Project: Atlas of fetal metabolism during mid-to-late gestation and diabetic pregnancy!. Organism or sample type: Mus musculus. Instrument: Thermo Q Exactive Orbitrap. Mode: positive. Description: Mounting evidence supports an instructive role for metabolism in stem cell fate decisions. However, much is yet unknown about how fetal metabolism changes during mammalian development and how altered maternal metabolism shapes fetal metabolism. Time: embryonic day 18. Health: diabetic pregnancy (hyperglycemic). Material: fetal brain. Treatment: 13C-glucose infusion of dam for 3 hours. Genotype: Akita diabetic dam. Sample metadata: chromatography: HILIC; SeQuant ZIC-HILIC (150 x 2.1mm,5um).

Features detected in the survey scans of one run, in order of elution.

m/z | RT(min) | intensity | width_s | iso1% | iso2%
319.112 | 9.68 | 1.9e5 | 16 | - | -
281.072 | 9.68 | 1.4e5 | 22 | - | -
284.082 | 9.68 | 1.1e5 | 19 | - | -
136.061 | 9.68 | 9.9e4 | 67 | - | -
264.046 | 9.68 | 7.5e4 | 22 | - | -
212.080 | 9.68 | 7.1e4 | 28 | - | -
768.029 | 9.68 | 6.7e4 | 19 | 38 | -
267.056 | 9.68 | 6.3e4 | 22 | - | -
244.028 | 9.68 | 5.9e4 | 19 | - | -
282.075 | 9.68 | 5.9e4 | 16 | - | -
551.950 | 9.68 | 5.2e4 | 32 | 30 | -
789.999 | 9.68 | 4.5e4 | 16 | - | -
228.025 | 9.68 | 4.3e4 | 19 | - | -
207.005 | 9.68 | 4.3e4 | 19 | - | -
127.039 | 9.68 | 4.0e4 | 19 | - | -
245.032 | 9.68 | 3.9e4 | 25 | - | -
283.079 | 9.68 | 3.8e4 | 16 | - | -
212.069 | 9.68 | 3.8e4 | 72 | - | -
521.064 | 9.68 | 3.8e4 | 16 | - | -
246.035 | 9.68 | 3.7e4 | 16 | - | -
364.098 | 9.68 | 3.6e4 | 16 | - | -
472.122 | 9.68 | 3.5e4 | 16 | - | -
231.035 | 9.68 | 3.5e4 | 22 | - | -
750.065 | 9.68 | 3.2e4 | 22 | - | -
484.274 | 9.68 | 3.0e4 | 22 | - | -
98.984 | 9.68 | 3.0e4 | 25 | - | -
247.039 | 9.68 | 2.0e4 | 12 | - | -
229.028 | 9.68 | 1.9e4 | 12 | - | -
772.040 | 9.68 | 1.9e4 | 16 | - | -
266.052 | 9.68 | 1.8e4 | 16 | - | -
78.897 | 9.68 | 1.8e4 | 41 | - | -
993.100 | 9.68 | 1.5e4 | 25 | - | -
186.123 | 9.68 | 1.3e4 | 28 | - | -
375.112 | 9.73 | 2.0e5 | 19 | 14 | -
283.017 | 9.73 | 1.5e5 | 19 | - | -
152.047 | 9.73 | 1.0e5 | 868 | - | -
827.918 | 9.73 | 8.4e4 | 47 | 131 | -
277.101 | 9.73 | 8.1e4 | 16 | - | -
262.138 | 9.73 | 4.9e4 | 16 | - | -
221.148 | 9.73 | 3.7e4 | 31 | - | -
462.192 | 9.73 | 3.3e4 | 16 | - | -
993.903 | 9.73 | 3.2e4 | 41 | - | -
503.101 | 9.73 | 2.2e4 | 13 | - | -
285.024 | 9.73 | 2.1e4 | 19 | - | -
286.027 | 9.73 | 1.9e4 | 16 | - | -
304.078 | 9.73 | 1.8e4 | 13 | - | -
175.168 | 9.73 | 1.7e4 | 22 | - | -
372.543 | 9.73 | 1.7e4 | 13 | - | -
290.144 | 9.78 | 6.9e4 | 19 | - | -
744.079 | 9.78 | 5.0e4 | 19 | 36 | -
386.230 | 9.78 | 4.4e4 | 25 | - | -
320.107 | 9.78 | 2.8e4 | 22 | - | -
360.148 | 9.78 | 2.3e4 | 22 | - | -
719.087 | 9.78 | 1.8e4 | 32 | - | -
217.081 | 9.78 | 1.4e4 | 41 | - | -
183.101 | 9.78 | 1.1e4 | 265 | - | -
256.164 | 9.83 | 1.2e5 | 590 | - | -
276.154 | 9.83 | 7.8e4 | 25 | - | -
70.129 | 9.83 | 7.6e4 | 10 | - | -
228.195 | 9.83 | 6.2e4 | 576 | - | -
265.055 | 9.83 | 3.4e4 | 44 | - | -
304.160 | 9.83 | 3.2e4 | 19 | - | -
176.141 | 9.83 | 1.9e4 | 19 | - | -
681.209 | 9.83 | 1.8e4 | 31 | - | -
83.061 | 9.83 | 1.3e4 | 64 | - | -
516.183 | 9.89 | 1.9e5 | 16 | 22 | -
131.117 | 9.89 | 1.7e5 | 28 | 17 | -
488.161 | 9.89 | 1.5e5 | 16 | 17 | -
263.086 | 9.89 | 1.1e5 | 19 | - | -
322.122 | 9.89 | 1.1e5 | 16 | - | -
350.154 | 9.89 | 9.4e4 | 19 | - | -
612.178 | 9.89 | 9.4e4 | 22 | 29 | -
400.242 | 9.89 | 9.1e4 | 550 | - | -
424.154 | 9.89 | 8.0e4 | 19 | - | -
812.090 | 9.89 | 7.6e4 | 16 | - | -
212.012 | 9.89 | 7.1e4 | 31 | - | -
133.124 | 9.89 | 6.8e4 | 25 | - | -
547.162 | 9.89 | 6.7e4 | 19 | - | -
834.061 | 9.89 | 5.3e4 | 16 | - | -
565.125 | 9.89 | 5.2e4 | 16 | - | -
827.751 | 9.89 | 4.8e4 | 50 | - | -
76.273 | 9.89 | 4.1e4 | 16 | - | -
587.107 | 9.89 | 3.5e4 | 13 | - | -
710.790 | 9.89 | 3.0e4 | 47 | - | -
171.137 | 9.89 | 2.0e4 | 54 | - | -
432.236 | 9.89 | 1.6e4 | 243 | - | -
184.047 | 9.89 | 1.3e4 | 51 | - | -
164.091 | 9.89 | 1.1e4 | 217 | - | -
647.141 | 9.94 | 2.0e5 | 19 | 27 | 12
446.115 | 9.94 | 9.0e4 | 19 | - | -
158.044 | 9.94 | 8.1e4 | 19 | - | -
304.955 | 9.94 | 7.4e4 | 13 | - | -
88.039 | 9.94 | 7.0e4 | 16 | - | -
276.194 | 9.94 | 4.9e4 | 613 | - | -
241.080 | 9.94 | 4.3e4 | 13 | - | -
70.241 | 9.94 | 4.3e4 | 13 | - | -
305.132 | 9.94 | 4.2e4 | 13 | - | -
349.060 | 9.94 | 4.2e4 | 19 | - | -
269.075 | 9.94 | 4.0e4 | 19 | - | -
394.143 | 9.94 | 3.7e4 | 22 | - | -
451.165 | 9.94 | 2.8e4 | 16 | - | -
368.092 | 9.94 | 2.7e4 | 16 | - | -
378.148 | 9.94 | 1.9e4 | 13 | - | -
165.113 | 9.94 | 1.8e4 | 57 | - | -
354.283 | 9.94 | 1.1e4 | 25 | - | -
284.293 | 9.94 | 1.1e4 | 159 | - | -
104.042 | 9.94 | 1.0e4 | 76 | - | -
305.155 | 9.99 | 1.2e5 | 19 | - | -
192.049 | 9.99 | 8.8e4 | 19 | - | -
290.097 | 9.99 | 8.4e4 | 25 | - | -
186.999 | 9.99 | 5.6e4 | 25 | - | -
447.037 | 9.99 | 3.0e4 | 13 | - | -
426.005 | 9.99 | 2.8e4 | 19 | - | -
204.026 | 9.99 | 2.7e4 | 25 | - | -
141.113 | 9.99 | 2.3e4 | 794 | - | -
340.079 | 9.99 | 2.0e4 | 13 | - | -
252.143 | 10.05 | 6.0e4 | 623 | - | -
74.097 | 10.05 | 3.1e4 | 38 | - | -
330.071 | 10.05 | 3.0e4 | 148 | - | -
712.216 | 10.05 | 1.8e4 | 32 | - | -
190.009 | 10.05 | 1.4e4 | 16 | - | -
211.849 | 10.05 | 1.4e4 | 25 | - | -
288.977 | 10.05 | 1.1e4 | 28 | - | -
291.081 | 10.10 | 1.2e5 | 19 | - | -
554.139 | 10.10 | 5.1e4 | 22 | - | -
917.245 | 10.10 | 4.9e4 | 13 | - | -
617.152 | 10.10 | 4.3e4 | 13 | - | -
313.062 | 10.10 | 3.2e4 | 16 | - | -
309.164 | 10.15 | 1.3e5 | 22 | 18 | -
238.037 | 10.15 | 1.2e5 | 19 | - | -
669.076 | 10.15 | 9.5e4 | 19 | 42 | 49
308.080 | 10.15 | 8.7e4 | 16 | - | -
399.143 | 10.15 | 5.9e4 | 25 | - | -
382.198 | 10.15 | 5.8e4 | 29 | - | -
212.176 | 10.15 | 4.7e4 | 22 | - | -
146.165 | 10.15 | 3.9e4 | 22 | - | -
824.242 | 10.15 | 3.5e4 | 16 | - | -
754.174 | 10.15 | 1.7e4 | 13 | - | -
749.077 | 10.15 | 1.6e4 | 19 | - | -
153.287 | 10.15 | 1.5e4 | 13 | - | -
596.058 | 10.15 | 1.4e4 | 13 | - | -
180.086 | 10.15 | 1.2e4 | 169 | - | -
104.059 | 10.15 | 1.1e4 | 126 | - | -
218.138 | 10.15 | 1.0e4 | 142 | - | -
213.064 | 10.15 | 1.0e4 | 73 | - | -
330.201 | 10.15 | 9.0e3 | 22 | - | -
250.050 | 10.20 | 1.1e5 | 22 | - | -
590.086 | 10.20 | 8.2e4 | 22 | 24 | -
277.101 | 10.20 | 6.7e4 | 16 | - | -
651.109 | 10.20 | 4.5e4 | 19 | - | -
657.121 | 10.20 | 3.4e4 | 19 | - | -
613.197 | 10.20 | 3.3e4 | 16 | - | -
70.570 | 10.20 | 2.3e4 | 16 | - | -
284.051 | 10.20 | 1.1e4 | 16 | - | -
186.112 | 10.20 | 9.0e3 | 136 | - | -
355.017 | 10.26 | 1.5e5 | 19 | - | -
746.094 | 10.26 | 7.1e4 | 19 | 27 | -
188.115 | 10.26 | 6.6e4 | 16 | - | -
372.043 | 10.26 | 5.6e4 | 19 | - | -
300.190 | 10.26 | 4.0e4 | 29 | - | -
537.096 | 10.26 | 3.6e4 | 19 | 46 | -
203.183 | 10.26 | 2.8e4 | 86 | - | -
376.999 | 10.26 | 2.7e4 | 16 | - | -
203.119 | 10.26 | 1.7e4 | 23 | - | -
218.149 | 10.26 | 1.5e4 | 25 | - | -
118.088 | 10.26 | 1.3e4 | 29 | - | -
104.118 | 10.31 | 1.3e5 | 23 | - | -
104.135 | 10.31 | 7.6e4 | 10 | - | -
375.222 | 10.31 | 6.3e4 | 16 | - | -
301.151 | 10.31 | 5.5e4 | 19 | - | -
733.104 | 10.31 | 5.1e4 | 19 | 45 | 22
612.124 | 10.31 | 4.4e4 | 19 | - | -
755.087 | 10.31 | 1.5e4 | 13 | - | -
380.074 | 10.31 | 1.1e4 | 13 | - | -
99.055 | 10.31 | 8.5e3 | 120 | - | -
711.123 | 10.36 | 1.3e5 | 13 | 30 | 19
104.099 | 10.36 | 4.5e4 | 20 | - | -
245.076 | 10.36 | 4.0e4 | 23 | - | -
204.146 | 10.36 | 2.6e4 | 23 | - | -
285.068 | 10.36 | 1.8e4 | 17 | - | -
248.075 | 10.42 | 9.7e4 | 17 | - | -
249.070 | 10.42 | 4.9e4 | 17 | - | -
148.096 | 10.42 | 2.0e4 | 128 | - | -
397.100 | 10.42 | 1.7e4 | 20 | - | -
206.151 | 10.42 | 1.6e4 | 44 | - | -
260.000 | 10.42 | 1.3e4 | 14 | - | -
270.057 | 10.42 | 1.2e4 | 13 | - | -
300.972 | 10.42 | 9.4e3 | 14 | - | -
104.119 | 10.47 | 1.7e5 | 14 | 5 | 13
104.110 | 10.47 | 1.5e5 | 23 | - | -
104.111 | 10.47 | 1.3e5 | 24 | - | -
142.938 | 10.47 | 9.6e4 | 20 | - | -
104.114 | 10.47 | 5.5e4 | 21 | - | -
104.112 | 10.47 | 5.0e4 | 31 | - | -
137.983 | 10.47 | 3.2e4 | 17 | - | -
262.887 | 10.47 | 2.7e4 | 14 | - | -
244.022 | 10.47 | 2.2e4 | 20 | - | -
176.961 | 10.47 | 2.1e4 | 20 | - | -
257.931 | 10.47 | 2.0e4 | 14 | - | -
164.920 | 10.47 | 1.8e4 | 20 | - | -
